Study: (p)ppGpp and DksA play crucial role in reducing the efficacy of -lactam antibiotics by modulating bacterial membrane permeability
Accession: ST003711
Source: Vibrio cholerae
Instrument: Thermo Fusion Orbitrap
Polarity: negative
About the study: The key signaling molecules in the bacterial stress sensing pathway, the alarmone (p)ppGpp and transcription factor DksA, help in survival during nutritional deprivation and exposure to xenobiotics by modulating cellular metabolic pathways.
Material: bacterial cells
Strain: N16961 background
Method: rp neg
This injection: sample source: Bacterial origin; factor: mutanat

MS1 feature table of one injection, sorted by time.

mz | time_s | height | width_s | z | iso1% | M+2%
224.9991 | 481 | 1.1e4 | 48 | - | - | -
547.8566 | 481 | 6.8e3 | 69 | - | - | -
267.0100 | 481 | 6.2e3 | 60 | - | - | -
113.0606 | 481 | 5.1e3 | 11 | - | - | -
223.0200 | 483 | 1.9e4 | 44 | - | - | -
92.0076 | 483 | 1.1e4 | 322 | - | - | -
269.0056 | 483 | 9.5e3 | 59 | - | - | -
343.9789 | 483 | 6.4e3 | 48 | - | - | -
456.8616 | 483 | 6.2e3 | 67 | - | - | -
275.0160 | 483 | 5.2e3 | 41 | - | - | -
152.9968 | 485 | 1.8e4 | 11 | - | - | -
216.9930 | 485 | 1.6e4 | 18 | - | - | -
236.9793 | 485 | 1.4e4 | 20 | - | - | -
334.9976 | 485 | 1.3e4 | 76 | - | - | -
292.0064 | 485 | 1.2e4 | 66 | - | - | -
118.9924 | 485 | 7.4e3 | 66 | - | - | -
212.9982 | 485 | 4.6e3 | 34 | - | - | -
286.9962 | 487 | 2.3e4 | 59 | - | - | -
197.0456 | 487 | 1.8e4 | 5 | - | - | -
153.0556 | 487 | 1.7e4 | 7 | - | - | -
221.0044 | 487 | 1.2e4 | 59 | - | - | -
185.0819 | 487 | 1.0e4 | 289 | - | - | -
173.0031 | 487 | 9.2e3 | 46 | - | - | -
181.9174 | 487 | 8.8e3 | 145 | - | - | -
204.9246 | 487 | 5.6e3 | 89 | - | - | -
271.0213 | 487 | 5.2e3 | 23 | - | - | -
307.9977 | 487 | 4.9e3 | 11 | - | - | -
129.9362 | 487 | 4.9e3 | 18 | - | - | -
589.8425 | 487 | 4.5e3 | 39 | - | - | -
627.4091 | 488 | 3.2e4 | 5 | - | - | -
261.1345 | 488 | 3.0e4 | 7 | - | - | -
360.1302 | 488 | 2.6e4 | 11 | - | - | -
254.9899 | 488 | 1.0e4 | 71 | - | - | -
91.2349 | 488 | 8.2e3 | 64 | - | - | -
432.8654 | 488 | 7.6e3 | 32 | - | - | -
476.8746 | 488 | 5.4e3 | 16 | - | - | -
260.9804 | 488 | 5.4e3 | 16 | - | - | -
294.9822 | 490 | 2.6e4 | 9 | - | - | -
287.0325 | 490 | 1.4e4 | 69 | - | - | -
90.9949 | 490 | 8.7e3 | 39 | - | - | -
193.0093 | 490 | 8.4e3 | 41 | - | - | -
154.9924 | 490 | 7.6e3 | 66 | - | - | -
103.9763 | 490 | 6.5e3 | 57 | - | - | -
205.0293 | 490 | 6.4e3 | 76 | - | - | -
249.9051 | 490 | 5.2e3 | 62 | - | - | -
486.9034 | 492 | 1.0e4 | 73 | - | - | -
159.0073 | 492 | 8.1e3 | 89 | - | - | -
213.0156 | 492 | 7.3e3 | 74 | - | - | -
224.9793 | 492 | 6.9e3 | 34 | - | - | -
361.9696 | 492 | 5.6e3 | 14 | - | - | -
188.9331 | 492 | 4.7e3 | 11 | - | - | -
211.0000 | 494 | 2.7e4 | 71 | - | - | -
175.9686 | 494 | 1.6e4 | 268 | - | - | -
317.1144 | 494 | 1.4e4 | 12 | - | - | -
193.0506 | 494 | 8.5e3 | 7 | - | - | -
667.8589 | 494 | 4.8e3 | 23 | - | - | -
289.0120 | 495 | 1.1e4 | 66 | - | - | -
332.9221 | 495 | 8.2e3 | 138 | - | - | -
229.0101 | 495 | 8.2e3 | 32 | - | - | -
283.0213 | 495 | 7.8e3 | 32 | - | - | -
576.8639 | 495 | 7.6e3 | 76 | - | - | -
239.0114 | 495 | 7.6e3 | 32 | - | - | -
408.8871 | 495 | 7.0e3 | 108 | - | - | -
361.0131 | 495 | 5.9e3 | 27 | - | - | -
271.0012 | 497 | 2.5e4 | 76 | - | - | -
326.9035 | 497 | 2.2e4 | 339 | - | - | -
317.0069 | 497 | 1.5e4 | 53 | - | - | -
207.0050 | 497 | 1.3e4 | 71 | - | - | -
257.0055 | 497 | 9.5e3 | 51 | - | - | -
331.0225 | 497 | 9.0e3 | 46 | - | - | -
302.9912 | 497 | 8.4e3 | 57 | - | - | -
321.9969 | 497 | 5.8e3 | 21 | - | - | -
119.0348 | 497 | 5.8e3 | 43 | - | - | -
174.8290 | 497 | 5.5e3 | 60 | - | - | -
305.0231 | 499 | 3.4e4 | 73 | - | - | -
170.9874 | 499 | 1.4e4 | 55 | - | - | -
291.9864 | 499 | 9.4e3 | 21 | - | - | -
236.9993 | 499 | 6.4e3 | 57 | - | - | -
169.0869 | 499 | 6.2e3 | 14 | - | - | -
103.0035 | 499 | 5.2e3 | 11 | - | - | -
91.0142 | 501 | 1.7e4 | 32 | - | - | -
349.0131 | 501 | 1.4e4 | 76 | - | - | -
325.9883 | 501 | 9.8e3 | 51 | - | - | -
113.9260 | 501 | 7.5e3 | 66 | - | - | -
299.0162 | 501 | 6.0e3 | 39 | - | - | -
372.9942 | 501 | 5.9e3 | 27 | - | - | -
293.0068 | 503 | 3.2e4 | 23 | - | - | -
206.9887 | 503 | 3.1e4 | 20 | - | - | -
309.9969 | 503 | 3.0e4 | 28 | - | - | -
261.0166 | 503 | 1.1e4 | 37 | - | - | -
230.9890 | 503 | 1.1e4 | 18 | - | - | -
282.9780 | 503 | 9.2e3 | 25 | - | - | -
422.9911 | 503 | 9.0e3 | 21 | - | - | -
393.9758 | 503 | 6.3e3 | 11 | - | - | -
315.8777 | 503 | 6.1e3 | 83 | - | - | -
217.0094 | 503 | 4.7e3 | 9 | - | - | -
145.0869 | 504 | 3.5e4 | 9 | - | - | -
304.9868 | 504 | 3.2e4 | 46 | - | - | -
259.9339 | 504 | 3.1e4 | 227 | - | - | -
208.9843 | 504 | 2.5e4 | 23 | - | - | -
205.0094 | 504 | 1.7e4 | 62 | - | - | -
243.1240 | 504 | 1.0e4 | 7 | - | - | -
277.0081 | 504 | 7.6e3 | 21 | - | - | -
227.9668 | 504 | 6.2e3 | 23 | - | - | -
171.1026 | 506 | 2.6e4 | 11 | - | - | -
350.2551 | 506 | 8.0e3 | 18 | - | - | -
367.9067 | 506 | 7.1e3 | 87 | - | - | -
344.9115 | 506 | 6.2e3 | 129 | - | - | -
269.0420 | 506 | 5.6e3 | 23 | - | - | -
333.0182 | 508 | 2.3e4 | 64 | - | - | -
190.9937 | 508 | 2.2e4 | 37 | - | - | -
381.0194 | 508 | 1.6e4 | 62 | - | - | -
354.0030 | 508 | 1.3e4 | 18 | - | - | -
393.8939 | 508 | 8.3e3 | 60 | - | - | -
198.9227 | 508 | 7.2e3 | 51 | - | - | -
228.9636 | 508 | 6.3e3 | 64 | - | - | -
424.9116 | 508 | 6.0e3 | 89 | - | - | -
305.0068 | 508 | 5.9e3 | 12 | - | - | -
214.9534 | 508 | 5.8e3 | 76 | - | - | -
319.0025 | 510 | 2.7e4 | 66 | - | - | -
274.9962 | 510 | 2.5e4 | 37 | - | - | -
379.9312 | 510 | 1.4e4 | 117 | - | - | -
272.9805 | 510 | 1.2e4 | 43 | - | - | -
352.9880 | 510 | 1.1e4 | 51 | - | - | -
94.9249 | 510 | 1.0e4 | 101 | - | - | -
315.0276 | 510 | 1.0e4 | 62 | - | - | -
329.0068 | 510 | 7.6e3 | 32 | - | - | -
452.8501 | 510 | 6.0e3 | 20 | - | - | -
250.9950 | 511 | 2.8e4 | 59 | - | - | -
255.0263 | 511 | 2.0e4 | 41 | - | - | -
350.9285 | 511 | 1.7e4 | 176 | - | - | -
186.9988 | 511 | 1.4e4 | 75 | - | - | -
360.2393 | 511 | 1.2e4 | 11 | - | - | -
413.0255 | 511 | 1.1e4 | 68 | - | - | -
248.8873 | 511 | 5.2e3 | 14 | - | - | -
336.9932 | 513 | 3.8e4 | 55 | - | - | -
307.0026 | 513 | 2.2e4 | 55 | - | - | -
204.9894 | 513 | 2.2e4 | 36 | - | - | -
236.9957 | 513 | 1.9e4 | 50 | - | - | -
237.0357 | 513 | 9.3e3 | 37 | - | - | -
101.9336 | 513 | 7.9e3 | 55 | - | - | -
191.0137 | 513 | 7.7e3 | 16 | - | - | -
521.8549 | 513 | 6.3e3 | 71 | - | - | -
351.0088 | 515 | 3.8e4 | 52 | - | - | -
224.9957 | 515 | 3.6e4 | 46 | - | - | -
306.9823 | 515 | 3.4e4 | 27 | - | - | -
268.9853 | 515 | 2.7e4 | 34 | - | - | -
286.9762 | 515 | 2.5e4 | 21 | - | - | -
447.1299 | 515 | 2.3e4 | 9 | - | - | -
175.9594 | 515 | 1.2e4 | 240 | - | - | -
371.9934 | 515 | 1.1e4 | 36 | - | - | -
375.9851 | 515 | 9.7e3 | 55 | - | - | -
248.9793 | 515 | 7.9e3 | 11 | - | - | -
300.9915 | 517 | 3.3e4 | 27 | - | - | -
365.0245 | 517 | 1.8e4 | 60 | - | - | -
285.0168 | 517 | 1.5e4 | 57 | - | - | -
174.9987 | 517 | 1.5e4 | 27 | - | - | -
355.0038 | 517 | 1.3e4 | 34 | - | - | -
257.9191 | 517 | 8.6e3 | 73 | - | - | -
453.8675 | 517 | 8.4e3 | 87 | - | - | -
361.0132 | 517 | 8.3e3 | 18 | - | - | -
212.9982 | 517 | 6.3e3 | 7 | - | - | -
325.0132 | 519 | 1.9e4 | 27 | - | - | -
215.9218 | 519 | 1.9e4 | 101 | - | - | -
227.0113 | 519 | 1.8e4 | 59 | - | - | -
321.0183 | 519 | 1.8e4 | 52 | - | - | -
166.9243 | 519 | 1.1e4 | 124 | - | - | -
239.0926 | 519 | 7.6e3 | 7 | - | - | -
454.9978 | 519 | 6.6e3 | 18 | - | - | -
387.1148 | 519 | 6.4e3 | 28 | - | - | -
223.0000 | 520 | 3.2e4 | 60 | - | - | -
278.9912 | 520 | 2.0e4 | 11 | - | - | -
152.0352 | 520 | 1.8e4 | 9 | - | - | -
463.8962 | 520 | 1.7e4 | 156 | - | - | -
265.0108 | 520 | 1.6e4 | 41 | - | - | -
195.0050 | 520 | 1.6e4 | 14 | - | - | -
301.0120 | 520 | 1.5e4 | 85 | - | - | -
436.8772 | 520 | 1.4e4 | 89 | - | - | -
159.1026 | 520 | 1.2e4 | 27 | - | - | -
327.9921 | 520 | 1.0e4 | 20 | - | - | -
346.9974 | 520 | 9.3e3 | 44 | - | - | -
347.0338 | 520 | 8.1e3 | 39 | - | - | -
242.9862 | 522 | 3.1e4 | 37 | - | - | -
260.9967 | 522 | 3.0e4 | 34 | - | - | -
514.8934 | 522 | 2.7e4 | 117 | - | - | -
395.9088 | 522 | 2.7e4 | 140 | - | - | -
313.1196 | 522 | 2.4e4 | 14 | - | - | -
319.0387 | 522 | 2.0e4 | 59 | - | - | -
257.0019 | 522 | 1.9e4 | 53 | - | - | -
263.0122 | 522 | 1.8e4 | 43 | - | - | -
353.0245 | 522 | 1.6e4 | 53 | - | - | -
300.9024 | 522 | 1.4e4 | 112 | - | - | -
253.0106 | 522 | 1.3e4 | 57 | - | - | -
164.8360 | 522 | 1.2e4 | 14 | - | - | -
233.0044 | 522 | 1.2e4 | 59 | - | - | -
313.0119 | 522 | 1.1e4 | 50 | - | - | -
281.0058 | 522 | 8.5e3 | 27 | - | - | -
446.9061 | 524 | 3.4e4 | 146 | - | - | -
339.0089 | 524 | 3.1e4 | 43 | - | - | -
294.9989 | 524 | 2.3e4 | 20 | - | - | -
218.9888 | 524 | 2.1e4 | 46 | - | - | -
582.8809 | 524 | 2.0e4 | 98 | - | - | -
202.9937 | 524 | 1.7e4 | 46 | - | - | -
342.0025 | 524 | 1.2e4 | 21 | - | - | -
284.9806 | 524 | 8.8e3 | 75 | - | - | -
356.0236 | 524 | 8.4e3 | 25 | - | - | -
289.0080 | 526 | 3.5e4 | 52 | - | - | -
369.0356 | 526 | 3.2e4 | 48 | - | - | -
311.0133 | 526 | 2.7e4 | 27 | - | - | -
252.9907 | 526 | 2.6e4 | 57 | - | - | -
531.8837 | 526 | 1.4e4 | 128 | - | - | -
312.9919 | 526 | 1.2e4 | 36 | - | - | -
572.8521 | 526 | 1.1e4 | 53 | - | - | -
162.9987 | 526 | 9.0e3 | 135 | - | - | -
155.0097 | 526 | 6.8e3 | 101 | - | - | -
327.9875 | 527 | 3.5e4 | 14 | - | - | -
292.9870 | 527 | 3.4e4 | 30 | - | - | -
342.9837 | 527 | 2.2e4 | 32 | - | - | -
327.0058 | 527 | 1.9e4 | 39 | - | - | -
300.9685 | 527 | 1.6e4 | 9 | - | - | -
298.9966 | 527 | 1.4e4 | 27 | - | - | -
91.0115 | 527 | 1.3e4 | 46 | - | - | -
369.0192 | 527 | 1.1e4 | 39 | - | - | -
249.0157 | 527 | 9.9e3 | 34 | - | - | -
309.0146 | 527 | 9.6e3 | 27 | - | - | -
288.9918 | 529 | 3.4e4 | 57 | - | - | -
323.9095 | 529 | 2.7e4 | 108 | - | - | -
271.0175 | 529 | 1.6e4 | 39 | - | - | -
363.0086 | 529 | 1.4e4 | 44 | - | - | -
543.2133 | 529 | 1.4e4 | 52 | - | - | -
200.9980 | 529 | 1.1e4 | 71 | - | - | -
396.9944 | 529 | 1.0e4 | 43 | - | - | -
432.8652 | 529 | 8.8e3 | 25 | - | - | -
317.8925 | 529 | 8.5e3 | 112 | - | - | -
459.0107 | 529 | 7.9e3 | 39 | - | - | -
354.9837 | 531 | 3.4e4 | 41 | - | - | -
371.0151 | 531 | 2.6e4 | 59 | - | - | -
348.9932 | 531 | 2.3e4 | 60 | - | - | -
269.0020 | 531 | 2.2e4 | 60 | - | - | -
255.9220 | 531 | 1.9e4 | 146 | - | - | -
243.9563 | 531 | 1.7e4 | 140 | - | - | -
232.9148 | 531 | 1.6e4 | 142 | - | - | -
397.0306 | 531 | 1.5e4 | 52 | - | - | -
224.9793 | 531 | 1.4e4 | 9 | - | - | -
313.8807 | 531 | 1.0e4 | 36 | - | - | -
317.9515 | 531 | 9.4e3 | 60 | - | - | -
197.9632 | 533 | 3.5e4 | 240 | - | - | -
383.0152 | 533 | 3.1e4 | 53 | - | - | -
394.8910 | 533 | 2.7e4 | 261 | - | - | -
469.9131 | 533 | 2.7e4 | 140 | - | - | -
442.8941 | 533 | 2.6e4 | 109 | - | - | -
324.9931 | 533 | 2.4e4 | 52 | - | - | -
223.0970 | 533 | 2.3e4 | 11 | - | - | -
296.8905 | 533 | 1.7e4 | 87 | - | - | -
92.9278 | 533 | 1.4e4 | 107 | - | - | -
430.9285 | 533 | 1.3e4 | 82 | - | - | -
605.8883 | 533 | 1.2e4 | 73 | - | - | -
487.0036 | 533 | 1.2e4 | 25 | - | - | -
298.8875 | 533 | 9.6e3 | 60 | - | - | -
172.8678 | 533 | 8.5e3 | 133 | - | - | -
422.9909 | 533 | 7.6e3 | 14 | - | - | -
303.0074 | 535 | 2.9e4 | 71 | - | - | -
401.0418 | 535 | 2.3e4 | 45 | - | - | -
316.9869 | 535 | 2.0e4 | 57 | - | - | -
94.9948 | 535 | 1.8e4 | 64 | - | - | -
351.0450 | 535 | 1.5e4 | 46 | - | - | -
197.0031 | 535 | 1.3e4 | 11 | - | - | -
269.0219 | 535 | 1.2e4 | 23 | - | - | -
504.8647 | 535 | 1.2e4 | 92 | - | - | -
418.9160 | 535 | 1.1e4 | 103 | - | - | -
527.8719 | 535 | 1.1e4 | 82 | - | - | -
289.0281 | 535 | 1.0e4 | 20 | - | - | -
498.9160 | 535 | 1.0e4 | 62 | - | - | -
335.0338 | 535 | 9.9e3 | 44 | - | - | -
362.9411 | 536 | 3.6e4 | 146 | - | - | -
287.0125 | 536 | 3.2e4 | 39 | - | - | -
335.0137 | 536 | 3.2e4 | 69 | - | - | -
274.9924 | 536 | 2.9e4 | 32 | - | - | -
322.9773 | 536 | 2.8e4 | 27 | - | - | -
254.9863 | 536 | 2.0e4 | 41 | - | - | -
243.0062 | 536 | 1.7e4 | 30 | - | - | -
297.0169 | 536 | 1.3e4 | 55 | - | - | -
445.0317 | 536 | 1.2e4 | 53 | - | - | -
384.8623 | 536 | 1.2e4 | 96 | - | - | -
402.9850 | 536 | 1.2e4 | 50 | - | - | -
277.0114 | 536 | 1.2e4 | 30 | - | - | -
229.0094 | 536 | 1.2e4 | 12 | - | - | -
325.9065 | 536 | 1.0e4 | 92 | - | - | -
230.9890 | 536 | 8.7e3 | 20 | - | - | -
284.9968 | 538 | 3.7e4 | 59 | - | - | -
401.9257 | 538 | 3.6e4 | 151 | - | - | -
166.0509 | 538 | 3.0e4 | 7 | - | - | -
343.0194 | 538 | 2.8e4 | 32 | - | - | -
415.0213 | 538 | 2.4e4 | 52 | - | - | -
391.8970 | 538 | 2.0e4 | 130 | - | - | -
270.9812 | 538 | 1.9e4 | 32 | - | - | -
578.8691 | 538 | 1.4e4 | 68 | - | - | -
551.0159 | 538 | 1.1e4 | 9 | - | - | -
537.0003 | 538 | 1.0e4 | 18 | - | - | -
284.9248 | 538 | 1.0e4 | 46 | - | - | -
433.0117 | 540 | 3.8e4 | 46 | - | - | -
344.9963 | 540 | 3.4e4 | 30 | - | - | -
315.0075 | 540 | 2.7e4 | 64 | - | - | -
286.9923 | 540 | 2.6e4 | 43 | - | - | -
255.0062 | 540 | 2.2e4 | 53 | - | - | -
267.0063 | 540 | 2.1e4 | 53 | - | - | -
220.9843 | 540 | 1.8e4 | 36 | - | - | -
429.0368 | 540 | 1.7e4 | 39 | - | - | -
330.9825 | 540 | 1.7e4 | 37 | - | - | -
389.0251 | 540 | 1.3e4 | 27 | - | - | -
148.9496 | 540 | 1.2e4 | 101 | - | - | -
216.9372 | 540 | 1.1e4 | 73 | - | - | -
367.0198 | 542 | 2.6e4 | 59 | - | - | -
447.0274 | 542 | 2.5e4 | 50 | - | - | -
319.0186 | 542 | 2.2e4 | 39 | - | - | -
318.9988 | 542 | 2.0e4 | 37 | - | - | -
347.0136 | 542 | 1.8e4 | 55 | - | - | -
317.0230 | 542 | 1.7e4 | 62 | - | - | -
378.9837 | 542 | 9.3e3 | 16 | - | - | -
389.0056 | 543 | 3.7e4 | 48 | - | - | -
283.0014 | 543 | 3.1e4 | 57 | - | - | -
272.9968 | 543 | 3.1e4 | 48 | - | - | -
339.0048 | 543 | 2.6e4 | 48 | - | - | -
481.2574 | 543 | 1.5e4 | 27 | - | - | -
415.0575 | 543 | 1.2e4 | 25 | - | - | -
301.0077 | 543 | 1.1e4 | 41 | - | - | -
383.0513 | 543 | 1.1e4 | 30 | - | - | -
249.9640 | 543 | 9.6e3 | 82 | - | - | -
374.9067 | 545 | 3.3e4 | 109 | - | - | -
162.9823 | 545 | 3.1e4 | 11 | - | - | -
406.9957 | 545 | 3.0e4 | 59 | - | - | -
312.9912 | 545 | 2.7e4 | 34 | - | - | -
299.0124 | 545 | 1.9e4 | 41 | - | - | -
537.9006 | 545 | 1.6e4 | 128 | - | - | -
385.0308 | 545 | 1.5e4 | 55 | - | - | -
381.0354 | 545 | 1.4e4 | 32 | - | - | -
349.0294 | 545 | 1.4e4 | 43 | - | - | -
376.9038 | 545 | 1.3e4 | 75 | - | - | -
461.0432 | 545 | 1.1e4 | 16 | - | - | -
214.9937 | 547 | 2.8e4 | 11 | - | - | -
307.0186 | 547 | 2.5e4 | 32 | - | - | -
510.8815 | 547 | 2.0e4 | 82 | - | - | -
398.9900 | 547 | 2.0e4 | 53 | - | - | -
240.9289 | 547 | 2.0e4 | 135 | - | - | -
368.8898 | 547 | 1.9e4 | 115 | - | - | -
146.9613 | 547 | 1.7e4 | 23 | - | - | -
352.9122 | 547 | 1.5e4 | 39 | - | - | -
293.0027 | 547 | 1.5e4 | 41 | - | - | -
228.9029 | 547 | 1.2e4 | 64 | - | - | -
451.0387 | 549 | 3.7e4 | 46 | - | - | -
468.9928 | 549 | 3.4e4 | 59 | - | - | -
258.9812 | 549 | 3.2e4 | 28 | - | - | -
520.9104 | 549 | 2.9e4 | 128 | - | - | -
407.0139 | 549 | 2.0e4 | 53 | - | - | -
588.8980 | 549 | 1.9e4 | 87 | - | - | -
308.9164 | 549 | 1.9e4 | 114 | - | - | -
295.0018 | 549 | 1.7e4 | 30 | - | - | -
359.0130 | 549 | 1.5e4 | 37 | - | - | -
416.9806 | 549 | 1.4e4 | 23 | - | - | -
321.2107 | 549 | 1.4e4 | 23 | - | - | -
497.0241 | 551 | 3.0e4 | 59 | - | - | -
404.9806 | 551 | 2.5e4 | 46 | - | - | -
433.0480 | 551 | 2.1e4 | 41 | - | - | -
174.0020 | 551 | 1.9e4 | 130 | - | - | -
463.0214 | 551 | 1.9e4 | 87 | - | - | -
427.0212 | 551 | 1.8e4 | 57 | - | - | -
375.0258 | 551 | 1.7e4 | 23 | - | - | -
292.9828 | 551 | 1.6e4 | 25 | - | - | -
321.0142 | 551 | 1.6e4 | 34 | - | - | -
465.0543 | 551 | 1.5e4 | 34 | - | - | -
459.8844 | 551 | 1.4e4 | 84 | - | - | -
311.9438 | 551 | 1.2e4 | 110 | - | - | -
601.0129 | 551 | 1.2e4 | 12 | - | - | -
484.9883 | 551 | 1.2e4 | 39 | - | - | -
114.9897 | 551 | 1.1e4 | 101 | - | - | -
327.0245 | 551 | 1.1e4 | 14 | - | - | -
360.9743 | 551 | 1.0e4 | 12 | - | - | -
313.1196 | 552 | 3.2e4 | 7 | - | - | -
436.9867 | 552 | 3.2e4 | 50 | - | - | -
317.0028 | 552 | 2.9e4 | 57 | - | - | -
403.0213 | 552 | 1.9e4 | 62 | - | - | -
411.0260 | 552 | 1.5e4 | 46 | - | - | -
365.0042 | 554 | 3.0e4 | 61 | - | - | -
296.9779 | 554 | 2.9e4 | 14 | - | - | -
463.0019 | 554 | 2.4e4 | 70 | - | - | -
379.0196 | 554 | 1.8e4 | 45 | - | - | -
509.0233 | 554 | 1.8e4 | 62 | - | - | -
366.9838 | 554 | 1.7e4 | 57 | - | - | -
372.9743 | 554 | 1.6e4 | 32 | - | - | -
339.0247 | 554 | 1.4e4 | 27 | - | - | -
413.0417 | 554 | 1.3e4 | 41 | - | - | -
460.9870 | 554 | 1.0e4 | 12 | - | - | -
294.9536 | 556 | 3.5e4 | 155 | - | - | -
357.0154 | 556 | 2.9e4 | 34 | - | - | -
377.0040 | 556 | 2.7e4 | 48 | - | - | -
399.0261 | 556 | 2.4e4 | 48 | - | - | -
431.0324 | 556 | 2.2e4 | 57 | - | - | -
445.0113 | 556 | 2.1e4 | 71 | - | - | -
178.9937 | 556 | 1.5e4 | 20 | - | - | -
170.9442 | 556 | 1.4e4 | 71 | - | - | -
